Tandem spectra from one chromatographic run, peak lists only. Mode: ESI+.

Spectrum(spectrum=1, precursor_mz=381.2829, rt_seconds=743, mz=[74.9913,106.9037,109.0986,111.0766,113.0101,113.0567,118.0789,121.0964,163.1415,171.0071,181.1180,204.8284,204.9962,235.0646,249.0788,267.0989,273.1721,331.1890,334.2668,337.1548,340.1800,381.2842], i=[12,12,17,12,11,18,19,20,11,11,10,13,14,11,16,11,10,13,16,12,12,100])

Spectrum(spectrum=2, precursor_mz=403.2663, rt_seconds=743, mz=[109.0620,120.0744,137.0551,138.0583,151.0692,163.0694,177.0847,178.0887,191.0976,403.2675], i=[5,4,100,14,8,10,29,6,12,11])

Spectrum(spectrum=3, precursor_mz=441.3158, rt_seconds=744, mz=[107.0815,109.1001,123.0757,123.1110,137.1281,140.9805,158.0275,160.9821,178.9949,180.0683,183.1110,186.9963,187.9655,189.1523,190.9992,191.1708,201.1525,203.1712,217.1844,245.1929,439.3054,441.3127], i=[16,12,13,23,12,11,50,18,14,17,12,13,14,12,11,21,20,14,16,12,11,100])

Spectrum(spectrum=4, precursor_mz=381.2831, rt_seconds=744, mz=[95.0475,95.0844,105.0662,107.0477,113.0557,118.0826,127.0703,133.0962,144.9956,149.1311,166.0017,175.1464,176.1477,253.0795,295.1779,303.2592,321.3154,331.2073,371.0712,379.2585,379.2901,381.2818], i=[15,10,11,10,24,12,10,12,9,9,10,10,11,10,15,10,10,9,9,14,9,100])

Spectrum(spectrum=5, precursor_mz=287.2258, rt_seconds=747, mz=[107.0818,109.0996,119.0804,121.0990,125.0943,131.0816,133.0984,135.0790,135.1090,143.0439,143.0780,145.0942,159.1100,161.1228,171.1105,173.1282,201.1265,212.8662,233.1830,269.2134,285.2083,287.2253], i=[22,29,27,27,19,18,22,36,31,18,26,24,18,19,32,45,22,18,22,26,22,100])

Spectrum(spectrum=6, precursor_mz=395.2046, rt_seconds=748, mz=[98.9603,126.9634,130.9954,139.9960,156.9750,158.9896,160.9836,167.0293,170.9885,173.0029,174.9846,176.9790,181.0456,184.9791,185.0024,186.9959,187.0187,188.9984,198.9921,199.0178,313.1559,331.1621], i=[38,34,43,32,29,54,39,42,75,100,84,34,33,68,71,32,29,69,54,38,62,35])

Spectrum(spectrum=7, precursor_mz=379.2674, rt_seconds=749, mz=[113.0548,131.0261,136.1165,153.0132,161.0049,167.0070,172.1188,179.0322,183.0264,186.0193,188.9991,211.0296,220.1772,244.0524,247.2251,297.2700,311.2064,316.2794,319.2460,331.2074,341.1946,379.2644], i=[15,10,11,15,9,15,11,16,12,11,11,9,9,9,10,11,9,9,14,11,10,100])

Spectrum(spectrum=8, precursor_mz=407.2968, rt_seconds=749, mz=[105.0709,107.0456,112.9988,135.1096,149.1311,163.0746,178.1125,192.1415,209.0516,219.0343,245.1324,250.1667,323.1440,327.1638,349.1544,355.2610,359.2784,360.3151,363.2545,405.1915,405.3076,407.2957], i=[12,13,15,12,11,11,16,13,14,13,13,21,14,13,12,12,18,12,26,15,12,100])

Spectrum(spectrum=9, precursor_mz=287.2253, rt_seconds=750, mz=[105.0658,109.0953,119.0815,121.0987,131.0809,133.0952,135.1115,143.0799,157.0970,159.1080,165.1226,171.1113,174.1273,179.1359,185.1245,187.1470,199.1381,201.0458,269.2158,270.2215,285.2103,287.2240], i=[20,23,17,29,24,26,23,18,20,21,19,16,19,17,15,16,26,17,20,17,27,100])

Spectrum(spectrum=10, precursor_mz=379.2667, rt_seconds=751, mz=[143.0126,152.9860,153.0089,167.0264,170.9842,172.9895,174.9826,181.0207,183.0247,185.0048,186.9928,188.9961,189.9983,193.0464,198.9922,199.0195,205.0076,213.0367,267.0956,281.0952,341.1561,379.2665], i=[26,19,20,31,32,31,19,24,45,26,20,30,19,23,19,47,23,25,19,20,23,100])

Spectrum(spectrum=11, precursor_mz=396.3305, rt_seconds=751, mz=[116.9694,118.9637,130.9957,132.0962,155.0300,156.9758,157.0081,158.9890,170.9890,173.0029,174.9837,181.0453,184.9811,185.0037,186.9738,186.9970,188.9997,199.0180,213.0353,313.1529,331.1629,333.1590], i=[52,37,37,46,39,39,45,73,65,73,69,43,88,100,33,34,88,63,47,41,55,39])

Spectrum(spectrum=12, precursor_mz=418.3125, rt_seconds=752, mz=[118.0885,136.0443,137.0550,138.0609,147.0025,150.0591,151.0689,153.0510,161.0509,163.0681,177.0838,178.0881,191.0984,255.2010,273.2101,336.1625,337.1874,354.1793,400.3164,401.3217,415.2994,418.3138], i=[7,15,98,18,8,8,10,10,11,23,100,18,41,12,10,9,9,8,31,15,9,34])

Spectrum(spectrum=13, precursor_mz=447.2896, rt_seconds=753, mz=[56.0276,110.1025,123.1131,137.0887,149.0891,149.1286,150.0597,151.0709,165.0840,166.0891,177.0834,189.1178,191.1008,201.1255,203.1391,229.1895,231.1345,233.1454,366.2011,387.2719,388.2779,447.2904], i=[7,7,7,16,14,8,7,22,83,13,11,10,6,7,8,7,9,8,8,8,9,100])

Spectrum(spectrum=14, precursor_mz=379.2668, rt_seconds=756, mz=[130.9964,140.9877,142.9946,145.0120,152.9908,153.0160,157.0087,167.0306,170.9898,172.9838,174.9835,181.0448,184.9792,185.0034,186.9975,188.9986,190.9929,198.9952,199.0177,203.0127,209.0754,379.2675], i=[40,29,23,26,25,39,32,47,77,26,54,30,34,100,40,67,30,31,74,41,27,37])

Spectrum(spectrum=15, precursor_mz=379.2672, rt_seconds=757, mz=[130.9960,132.9903,138.9985,145.0130,153.0146,157.0096,167.0303,170.9894,174.9842,176.9812,181.0462,184.9789,185.0029,187.0006,188.9981,190.9933,195.0590,198.9960,199.0182,203.0099,253.0645,379.2664], i=[26,18,18,17,32,33,24,44,32,16,24,27,100,22,49,23,17,22,51,33,21,21])

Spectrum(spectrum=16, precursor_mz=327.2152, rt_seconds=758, mz=[96.0902,102.0927,107.0786,110.0693,122.1031,132.0544,145.0979,150.1297,163.1358,167.1357,171.0853,176.8555,207.1165,212.8743,215.1715,215.8824,231.8563,259.8752,265.2281,294.2241,325.2544,327.2177], i=[12,11,12,10,10,12,10,16,10,11,10,12,10,10,10,19,10,11,14,10,10,100])

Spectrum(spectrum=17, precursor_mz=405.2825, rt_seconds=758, mz=[96.0456,125.0207,133.0960,137.0553,151.1017,154.1171,156.9853,162.0336,213.1487,241.9166,252.3117,321.2845,323.2908,330.1378,335.2461,339.2021,346.1054,360.3098,361.3141,382.8658,385.3590,405.2809], i=[6,10,7,10,7,6,6,6,8,6,7,6,7,6,7,9,7,30,9,6,7,100])

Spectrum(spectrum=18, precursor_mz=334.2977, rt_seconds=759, mz=[95.0840,98.0543,107.0809,110.0518,113.9676,121.0989,123.0761,132.0432,135.0747,143.9560,151.1073,154.1198,166.1226,170.0991,197.0220,205.8316,248.2019,268.1240,287.2026,288.2275,329.7117,334.2981], i=[10,10,7,6,6,14,10,6,9,6,7,9,7,7,9,7,7,8,7,6,6,100])

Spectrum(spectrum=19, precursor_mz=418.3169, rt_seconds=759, mz=[97.0260,136.0464,137.0549,138.0641,150.0646,151.0720,159.1131,161.1305,164.0739,167.0342,177.0843,178.0869,185.0035,189.0013,191.1003,192.1016,251.1259,255.1970,273.2109,274.2112,335.1350,366.1682], i=[11,25,100,17,24,28,17,11,10,10,82,10,13,12,17,12,10,21,21,11,11,10])

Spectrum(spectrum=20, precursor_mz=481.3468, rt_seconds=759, mz=[153.9893,198.9972,212.9075,227.0949,227.9232,230.9722,254.9118,274.9420,284.9622,298.9486,300.9709,312.9904,318.9515,318.9789,341.0001,347.0105,348.9921,350.9918,364.9876,403.0755,441.3204,481.3431], i=[19,25,24,40,19,19,19,20,21,20,24,22,26,29,20,29,20,21,20,24,20,100])

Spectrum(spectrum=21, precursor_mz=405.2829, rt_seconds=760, mz=[91.0553,98.0921,107.0810,109.0988,123.1133,135.1088,137.0597,154.0013,179.1021,180.9957,186.8723,190.8660,201.0603,213.1977,251.7282,266.0841,298.8011,347.1645,360.3092,361.3155,403.2725,405.2834], i=[10,8,9,9,9,10,10,8,8,8,8,9,11,8,9,8,9,8,19,20,9,100])

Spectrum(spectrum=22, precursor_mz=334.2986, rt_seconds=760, mz=[95.0811,107.0954,109.1249,112.0722,123.1177,125.1000,133.1214,135.1148,142.1114,149.0443,149.0628,152.9670,179.1739,180.1264,222.1912,224.2343,230.8606,234.1765,271.2612,288.1940,332.2816,334.3000], i=[12,12,13,12,12,14,13,14,14,14,12,12,12,12,16,13,14,12,12,12,23,100])

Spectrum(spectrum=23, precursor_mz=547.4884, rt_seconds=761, mz=[95.0863,165.0880,169.0949,224.1361,279.2162,291.9857,408.6566,449.3244,451.0457,451.3286,468.3427,469.3447,470.3565,476.2107,477.2057,503.2262,505.2268,505.9386,521.2250,522.2309,523.2463,545.3694], i=[21,100,19,21,19,19,23,64,20,21,20,25,28,22,21,19,20,19,21,21,24,20])

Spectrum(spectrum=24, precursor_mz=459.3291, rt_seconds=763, mz=[121.0945,135.1113,137.0914,149.0913,163.1041,164.0756,165.0847,166.0874,177.0840,189.1201,191.0983,203.0992,203.1351,205.1137,206.1157,231.1297,413.3246,414.3310,441.3205], i=[5,4,6,17,6,7,100,12,13,5,7,13,5,13,5,5,7,10,5])

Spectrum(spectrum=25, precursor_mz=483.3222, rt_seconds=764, mz=[187.0654,190.9892,218.8580,221.1783,227.0991,254.9305,262.9698,266.9466,277.9169,284.9427,285.9621,294.0126,299.9626,308.9207,314.9889,319.2495,320.2513,347.0127,361.0558,366.0402,481.3431,483.3260], i=[24,18,19,14,41,18,15,23,14,19,20,14,15,19,17,52,15,17,14,16,53,100])

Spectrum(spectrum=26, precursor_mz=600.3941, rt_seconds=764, mz=[115.0834,119.0819,145.0963,151.0665,159.1083,165.0841,175.1376,181.1150,185.1243,203.1337,221.1450,222.1462,247.1633,248.1646,299.1871,338.2619,339.2246,340.2234,427.2653,440.2753,520.3312,598.4876], i=[64,28,27,30,36,69,29,54,33,85,100,43,31,33,27,36,30,69,29,42,58,31])

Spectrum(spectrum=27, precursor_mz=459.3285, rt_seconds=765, mz=[137.0906,149.0899,159.1103,164.0752,165.0848,166.0876,177.0833,187.1040,189.0854,189.1178,191.0978,201.1173,203.0992,205.1145,217.1147,219.1288,231.1264,245.1438,413.3249,414.3237], i=[11,19,4,8,100,18,8,5,6,7,15,4,12,24,7,7,4,6,10,9])

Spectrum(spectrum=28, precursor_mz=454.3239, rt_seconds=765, mz=[95.0816,133.0979,149.1255,162.0862,165.0783,172.0429,173.0477,189.0107,190.0560,197.1274,208.1186,213.0788,214.0827,305.2672,306.2677,315.2199,327.2753,407.3140,451.2868,452.3932,452.4959,454.3232], i=[3,3,3,3,5,22,3,3,3,3,3,6,4,18,4,3,3,3,3,3,4,100])

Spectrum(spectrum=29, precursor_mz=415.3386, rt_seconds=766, mz=[151.0695,152.0740,161.1261,177.0832,191.0992,192.1002,273.2105], i=[100,18,7,7,23,8,11])

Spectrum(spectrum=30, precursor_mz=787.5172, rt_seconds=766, mz=[119.0821,151.0793,184.0653,213.0742,327.2154,334.0488,339.1652,395.2418,396.2425,397.2463,403.2724,405.2790,406.2794,406.3148,407.3123,457.5344,503.2040,691.4615,731.5184,785.4743,785.5117,787.5184], i=[3,3,5,3,3,3,3,12,7,3,3,9,3,3,4,3,3,3,4,4,4,100])

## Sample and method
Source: Homo sapiens
Mass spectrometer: maXis
Study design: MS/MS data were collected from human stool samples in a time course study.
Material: stool
Method: maXis instrument, MS/MS
Study: Human Stool Study from Human Stool
MassIVE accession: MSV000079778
